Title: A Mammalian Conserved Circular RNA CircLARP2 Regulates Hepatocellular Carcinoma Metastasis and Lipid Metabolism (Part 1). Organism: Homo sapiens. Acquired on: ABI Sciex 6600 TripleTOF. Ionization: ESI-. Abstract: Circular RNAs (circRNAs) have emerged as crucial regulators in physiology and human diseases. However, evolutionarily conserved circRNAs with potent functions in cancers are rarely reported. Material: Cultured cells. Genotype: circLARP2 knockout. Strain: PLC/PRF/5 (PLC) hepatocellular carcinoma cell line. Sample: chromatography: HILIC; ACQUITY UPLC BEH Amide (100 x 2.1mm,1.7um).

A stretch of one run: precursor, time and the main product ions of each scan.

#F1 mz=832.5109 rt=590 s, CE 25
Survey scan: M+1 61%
m/z: 772.5687,764.5253,478.2963,329.2503,303.2341,282.2499,281.2498,280.2393,279.2349,259.2444,255.2345,140.0118,112.9851
I: 74,340,69,121,999,40,500,62,51,60,46,36,294

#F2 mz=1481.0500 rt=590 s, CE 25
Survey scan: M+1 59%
m/z: 790.9429,765.5305,764.5258,715.5114,714.5094,701.5641,689.4943,688.4993,478.2987,455.1875,424.7068,347.2439,329.2493,304.2374,303.2341,282.2529,281.2492,259.2433,256.2372,255.2322,254.2206,253.2182,227.2022,196.0361,140.0112,90.8936,78.9579,75.8887
I: 50,276,300,129,120,172,93,113,100,44,44,43,102,204,999,168,701,67,58,175,226,841,74,45,89,41,76,33

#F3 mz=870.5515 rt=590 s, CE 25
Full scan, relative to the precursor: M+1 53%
m/z: 573.6498,483.8151,301.8937,225.1172,112.9850
I: 52,54,90,50,999

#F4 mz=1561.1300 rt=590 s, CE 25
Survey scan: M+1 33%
m/z: 789.7057,770.9543,769.5563,768.5519,743.5463,742.5357,716.5299,303.2355,282.2534,281.2504,280.2382,279.2336,255.2340,253.2180,222.2096,118.4510,104.1977
I: 218,183,227,275,477,424,258,177,223,579,285,999,629,584,200,167,164

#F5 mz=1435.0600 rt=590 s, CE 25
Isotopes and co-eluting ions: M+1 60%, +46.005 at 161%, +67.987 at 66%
m/z: 1144.8777,1007.4469,730.1248,715.5103,714.5117,497.5960,460.9230,430.1475,282.2534,281.2496,263.9855,254.2210,253.2183,170.0974,140.0123,93.0818
I: 68,69,59,343,350,55,58,53,178,601,64,265,999,58,79,57

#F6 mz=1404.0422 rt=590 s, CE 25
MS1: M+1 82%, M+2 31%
m/z: 714.5085,688.4922,478.2985,419.3374,281.2495,281.2147,255.2344,253.2178
I: 438,45,42,31,562,35,62,999

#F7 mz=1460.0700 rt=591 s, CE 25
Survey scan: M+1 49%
m/z: 1159.5450,738.5106,719.7169,714.5148,478.3008,303.2348,301.9577,281.2491,256.2371,255.2335,253.2181,146.1037
I: 94,88,85,439,90,193,89,501,88,107,999,78

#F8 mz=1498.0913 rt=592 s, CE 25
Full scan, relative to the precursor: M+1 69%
m/z: 1290.1085,765.5303,739.5262,714.5120,478.2863,450.2640,304.2375,303.2347,281.2823,281.2494,255.2336,253.2182,140.0116,78.9584
I: 33,34,41,435,30,38,109,173,46,671,47,999,37,33

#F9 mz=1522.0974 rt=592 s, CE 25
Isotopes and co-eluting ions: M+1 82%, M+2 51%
m/z: 764.5270,742.5428,738.5106,730.5400,716.5370,714.5138,704.5287,478.2942,329.2495,303.2341,281.2499,279.2343,259.2448,255.2333,253.2179,241.2180
I: 421,76,73,36,31,55,58,48,65,999,430,57,78,179,206,68

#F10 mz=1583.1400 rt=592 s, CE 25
m/z: 803.5852,777.5616,765.5302,764.5265,629.8079,478.2966,329.2513,328.2379,327.2349,304.2375,303.2337,282.2511,281.2498,261.4396,260.2545,259.2442,255.2325,247.1207,241.2181,196.0377,179.4785,140.0109,137.1208,110.8877,79.4981,78.9582,75.0612
I: 58,56,304,336,42,56,61,45,61,298,999,163,528,34,40,56,67,37,110,55,38,50,36,38,32,71,36

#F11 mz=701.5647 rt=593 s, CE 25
m/z: 701.5598,465.3200,464.3176,254.2214,253.2181,228.2055,227.2022,168.0428,78.9581
I: 999,71,50,627,936,68,138,350,130

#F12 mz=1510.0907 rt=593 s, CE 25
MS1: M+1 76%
m/z: 764.5272,730.5410,704.5355,478.2978,329.2489,304.2375,303.2342,281.2495,259.2451,255.2358,253.2197,241.2192,140.0120
I: 459,52,40,85,46,31,999,418,74,45,58,66,36

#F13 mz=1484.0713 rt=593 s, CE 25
m/z: 904.6528,764.5262,738.5170,704.5289,478.3014,304.2384,303.2336,298.8582,282.2539,281.2498,259.2447,255.2342,253.2193,241.2202,234.2034,140.0121,106.1263
I: 40,417,48,53,72,96,999,36,74,357,71,133,58,41,41,44,33

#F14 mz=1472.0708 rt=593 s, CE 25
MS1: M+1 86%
m/z: 714.5123,688.4970,418.0764,281.2499,255.2336,253.2180,130.1649
I: 309,105,34,397,143,999,30

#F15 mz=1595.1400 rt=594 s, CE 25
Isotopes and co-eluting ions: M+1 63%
m/z: 776.5525,768.5536,304.2366,303.2342,301.8739,281.2494,279.2330,255.2337,253.2191,215.3839,140.8525,79.3774,79.0639
I: 505,483,295,999,309,909,817,410,642,269,288,257,253

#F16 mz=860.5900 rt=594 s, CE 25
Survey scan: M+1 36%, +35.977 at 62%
m/z: 800.5642,490.3316,472.3188,327.2342,283.2408,279.2341,244.0713,241.0131,229.1961,152.9956,112.9848
I: 558,239,69,999,328,138,50,86,50,52,129

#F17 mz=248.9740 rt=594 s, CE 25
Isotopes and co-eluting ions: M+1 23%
m/z: 248.9739,173.8652,116.0783
I: 999,6,5

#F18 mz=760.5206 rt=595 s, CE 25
m/z: 700.5317,464.3159,446.3072,253.2180,227.2022
I: 327,71,33,999,40

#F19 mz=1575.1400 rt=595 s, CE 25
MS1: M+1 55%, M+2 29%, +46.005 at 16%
m/z: 769.5648,768.5603,731.5474,730.5435,416.3464,329.2505,306.2531,305.2501,303.2333,301.8988,301.5044,282.2536,281.2498,280.2373,279.2334,268.2396,267.2329,255.2339,253.2187,248.6498,242.2223,241.2175,121.4425,114.9877,112.9849,83.9925,76.2876
I: 485,468,426,554,67,140,166,395,120,113,67,238,999,86,506,64,419,460,159,65,66,246,54,62,133,60,53

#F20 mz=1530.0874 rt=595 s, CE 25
m/z: 764.5270,746.5170,704.5294,478.2981,436.2871,327.2349,303.2339,283.2437,281.2495,259.2437,140.0115,78.9583
I: 440,334,33,68,95,471,999,194,396,46,36,32

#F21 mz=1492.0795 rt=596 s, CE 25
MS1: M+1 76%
m/z: 746.5155,436.2854,418.2751,327.2342,283.2439,253.2191,229.1961,78.9582
I: 803,280,93,999,424,34,78,38

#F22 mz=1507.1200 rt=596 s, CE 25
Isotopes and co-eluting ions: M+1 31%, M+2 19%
m/z: 791.5440,747.5162,731.5461,730.5406,701.5374,700.5331,688.5089,465.3230,464.3151,329.2492,327.2330,303.2311,301.9022,283.2446,282.2523,281.2497,279.2349,268.2378,267.2341,255.2326,254.2212,253.2184,241.2178
I: 64,61,403,373,418,360,54,54,77,103,105,54,147,53,89,467,61,129,395,236,233,999,171

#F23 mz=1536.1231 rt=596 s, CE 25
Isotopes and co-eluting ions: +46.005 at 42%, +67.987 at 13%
m/z: 790.5500,730.5426,329.2502,303.2326,281.2495,267.2337,255.2339,253.2191,241.2182
I: 110,999,154,48,569,642,301,63,260

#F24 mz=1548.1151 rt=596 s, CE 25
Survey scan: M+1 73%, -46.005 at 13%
m/z: 764.5276,742.5424,730.5481,714.5127,541.8937,478.2978,381.1685,303.2339,301.9014,281.2493,279.2336,267.2330,259.8287,259.2455,255.2341,253.2175,241.2182,196.0386,113.2400,101.1497,78.9583,77.2135
I: 470,415,349,46,48,55,50,999,90,914,146,201,51,100,262,217,122,45,45,41,60,42

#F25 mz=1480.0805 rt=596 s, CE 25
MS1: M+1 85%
m/z: 764.5272,714.5076,478.2990,315.2325,303.2339,281.2499,279.2338,267.2317,259.2450,255.2335,253.2177,227.2011,140.0115,96.0055
I: 372,280,87,42,999,557,219,46,41,102,477,72,51,40

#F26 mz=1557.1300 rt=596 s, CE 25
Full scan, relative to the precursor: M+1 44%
m/z: 765.5359,764.5177,751.5487,750.5472,749.3406,731.5467,730.5440,466.2961,464.3202,427.2344,329.2513,327.2342,304.2375,303.2339,301.9510,301.8824,282.2516,281.2502,268.2384,267.2338,256.2382,255.2336,241.2183,178.7995,129.3960,104.2804,102.5291
I: 99,86,344,486,59,340,390,68,148,64,154,145,252,999,76,60,90,448,87,483,71,201,155,48,55,51,56

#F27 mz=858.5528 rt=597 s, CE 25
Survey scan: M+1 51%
m/z: 646.6277,329.2509,281.2500,112.9849
I: 31,60,36,999

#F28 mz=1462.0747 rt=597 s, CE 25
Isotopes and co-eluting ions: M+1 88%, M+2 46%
m/z: 746.5158,716.5159,715.5108,714.5093,436.2845,418.2742,327.2343,283.2441,281.2491,280.2371,279.2344,255.2332,254.2222,253.2178,229.1969,140.0110,78.9581
I: 782,35,66,136,260,67,999,349,136,47,196,77,49,236,58,32,41

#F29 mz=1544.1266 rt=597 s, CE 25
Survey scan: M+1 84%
m/z: 953.2925,768.5566,700.5266,305.2507,301.8968,291.1903,281.2499,279.2321,255.2352,253.2181
I: 203,627,710,443,267,160,307,286,202,999

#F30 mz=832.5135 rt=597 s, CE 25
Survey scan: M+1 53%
m/z: 804.4540,772.5778,764.5301,362.0367,307.2557,306.2509,303.2333,297.2426,283.2550,282.2495,281.2490,267.2347,178.0618,159.9171
I: 93,247,331,98,144,126,999,111,155,106,577,119,75,91
